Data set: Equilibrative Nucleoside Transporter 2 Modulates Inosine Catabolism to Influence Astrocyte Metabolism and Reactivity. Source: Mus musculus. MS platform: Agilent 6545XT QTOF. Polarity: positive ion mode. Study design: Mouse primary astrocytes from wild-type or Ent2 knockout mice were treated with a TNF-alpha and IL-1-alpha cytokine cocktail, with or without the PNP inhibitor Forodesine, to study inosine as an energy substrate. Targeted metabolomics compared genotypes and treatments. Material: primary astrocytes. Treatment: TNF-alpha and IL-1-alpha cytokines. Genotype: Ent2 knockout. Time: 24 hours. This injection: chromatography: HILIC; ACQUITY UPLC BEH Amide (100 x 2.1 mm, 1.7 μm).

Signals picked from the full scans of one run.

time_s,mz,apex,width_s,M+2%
274,135.044,2.6e2,7,-
275,108.080,3.0e2,3,-
275,338.805,2.8e2,2,-
275,77.038,4.7e2,32,-
275,282.838,3.7e2,2,-
275,140.126,3.3e2,7,-
276,162.899,4.1e2,3,-
277,200.094,6.3e2,43,-
277,246.079,6.1e2,6,-
278,347.084,9.7e2,4,-
278,386.956,5.5e2,3,-
278,74.024,5.2e2,4,-
278,418.905,4.7e2,2,-
278,264.089,4.0e2,11,-
278,122.097,3.6e2,8,-
278,193.982,3.4e2,3,-
278,209.956,9.0e2,3,-
278,402.930,7.2e2,3,-
278,88.039,7.0e2,4,-
278,424.912,5.0e2,3,-
279,215.964,9.1e2,5,-
279,95.060,6.6e2,7,-
279,440.887,5.5e2,3,-
279,265.069,4.1e2,3,-
279,249.911,3.8e2,4,-
279,233.936,3.5e2,3,-
279,287.904,3.1e2,3,-
279,202.090,3.7e2,4,-
279,93.044,3.5e2,2,-
280,123.055,3.1e2,5,-
280,210.087,9.5e2,5,-
280,70.065,7.4e2,34,-
280,305.200,5.2e2,15,-
280,303.026,4.3e2,2,-
280,122.072,3.1e2,4,-
281,198.087,6.3e2,4,-
281,111.079,4.8e2,44,-
281,113.060,3.3e2,4,-
281,139.051,3.8e2,13,-
282,94.930,6.6e2,18,-
282,55.018,5.1e2,2,-
282,186.197,3.3e2,18,-
282,156.102,1.2e3,5,-
282,162.076,7.7e2,4,-
282,153.091,2.9e2,6,-
283,245.113,9.4e2,3,-
283,261.174,5.6e2,64,-
283,139.076,2.6e2,6,-
283,139.095,2.8e2,4,-
283,101.060,2.6e2,4,-
284,178.873,9.5e2,25,-
284,169.086,3.1e2,3,-
284,227.186,2.9e2,6,-
285,96.080,8.2e2,71,-
285,298.813,6.2e2,24,-
285,420.750,4.8e2,22,-
286,354.779,4.7e2,22,-
286,266.865,3.1e2,6,-
286,152.070,3.2e2,9,-
287,249.108,7.5e2,4,-
287,119.088,2.6e2,3,-
287,124.076,3.8e2,4,-
287,436.724,2.7e2,6,-
288,143.154,6.0e2,53,-
288,120.065,5.7e2,4,-
288,56.049,3.7e2,7,-
289,109.064,3.9e2,6,-
289,165.054,3.8e2,8,-
289,94.065,2.9e2,3,-
289,139.075,2.8e2,3,-
290,112.076,3.1e2,6,-
290,139.050,3.2e2,6,-
291,346.046,1.3e3,3,-
291,330.073,6.8e2,3,-
291,447.984,6.5e2,3,-
291,463.958,6.4e2,3,-
291,100.112,6.1e2,5,-
291,109.076,4.6e2,75,-
291,122.097,4.6e2,33,-
291,82.065,9.9e2,75,-
291,436.138,9.2e2,4,-
291,485.939,5.3e2,2,-
291,179.049,5.2e2,2,-
292,156.149,8.8e2,66,-
292,77.038,4.4e2,25,-
292,251.981,3.3e2,4,-
293,108.080,3.3e2,7,-
293,157.169,4.1e2,41,-
295,404.776,4.5e2,22,-
295,465.332,2.9e2,10,-
295,113.060,2.7e2,2,-
295,138.066,6.7e2,52,-
296,286.212,9.3e2,10,-
296,471.103,4.6e2,2,-
296,288.290,3.6e2,4,-
296,198.112,2.7e2,4,-
296,81.913,5.5e2,78,-
296,322.831,4.7e2,21,-
296,128.953,2.8e2,5,-
297,560.077,5.7e2,3,-
297,162.899,5.3e2,25,-
297,109.065,3.5e2,8,-
297,266.865,4.4e2,15,-
297,100.076,3.1e2,5,-
298,144.927,1.3e3,24,-
298,246.181,4.2e2,6,-
298,213.207,4.1e2,17,-
298,104.071,3.2e2,6,-
298,143.117,2.8e2,2,-
298,139.094,2.5e2,8,-
299,282.838,6.5e2,24,-
299,338.805,6.1e2,22,-
299,153.091,3.0e2,6,-
300,90.110,4.9e2,44,-
301,426.047,7.7e2,4,-
301,386.024,6.4e2,4,-
301,370.052,6.0e2,3,-
301,468.093,7.9e2,4,-
301,103.955,6.2e2,21,-
301,408.007,4.2e2,2,-
301,140.126,3.8e2,8,-
302,423.981,3.3e2,2,-
302,119.035,3.1e2,2,-
302,124.076,3.4e2,5,-
302,288.289,3.0e2,3,-
303,58.065,1.3e3,61,-
303,108.080,4.3e2,4,-
303,165.054,3.6e2,12,-
305,100.076,4.5e2,21,-
305,75.092,5.6e2,34,-
305,437.302,5.1e2,73,-
305,125.071,4.8e2,52,-
305,213.207,2.9e2,5,-
306,322.259,7.1e2,19,-
306,79.054,4.0e2,24,-
306,668.024,1.1e3,4,-
306,683.998,7.2e2,4,-
306,138.055,4.8e2,3,-
306,652.050,4.4e2,3,-
306,705.979,4.4e2,2,-
306,182.081,3.6e2,5,-
307,630.069,1.4e3,4,-
307,186.075,6.2e2,3,-
307,466.131,6.1e2,2,-
307,121.101,5.1e2,42,-
307,399.346,4.9e2,26,-
307,402.097,3.7e2,2,-
307,144.065,3.7e2,2,-
307,123.055,1.1e3,4,-
307,375.097,1.0e3,4,-
307,116.107,9.9e2,46,-
307,82.914,5.3e2,93,-
307,686.095,4.9e2,3,-
307,702.069,4.5e2,4,-
307,109.101,4.4e2,55,-
307,169.085,4.3e2,30,-
307,337.141,2.7e2,2,-
308,84.045,8.9e2,4,-
308,86.060,8.1e2,45,-
308,212.842,7.0e2,4,-
308,78.984,6.7e2,8,-
308,59.060,6.4e2,29,-
308,122.081,5.7e2,26,-
308,104.071,5.3e2,20,-
308,113.060,4.7e2,27,-
308,429.239,4.1e2,44,-
308,427.377,4.0e2,45,-
308,196.868,7.8e2,4,-
308,156.077,5.1e2,4,-
308,463.317,5.1e2,60,-
308,446.134,4.4e2,3,-
308,103.086,3.4e2,19,-
308,119.087,2.9e2,8,-
309,111.080,4.2e2,12,-
309,465.333,3.7e2,15,-
309,198.196,1.3e3,7,-
309,130.142,1.2e3,6,-
310,335.073,5.1e2,2,-
311,99.081,1.3e3,63,-
311,125.107,1.3e3,75,-
311,128.126,4.9e2,15,-
311,282.838,4.9e2,3,-
311,213.207,3.3e2,6,-
311,322.831,3.3e2,3,-
312,144.927,1.1e3,5,-
312,159.168,1.0e3,16,-
312,178.873,5.1e2,5,-
312,298.812,4.0e2,4,-
313,338.805,4.2e2,4,-
313,75.092,3.9e2,5,-
313,153.138,5.0e2,74,-
313,99.044,4.9e2,54,-
313,139.075,4.9e2,30,-
313,152.070,3.7e2,33,-
313,225.206,2.7e2,5,-
314,511.094,8.1e2,4,-
314,453.073,2.9e2,3,-
314,101.060,4.1e2,20,-
314,108.080,2.6e2,3,-
315,397.128,9.0e2,5,-
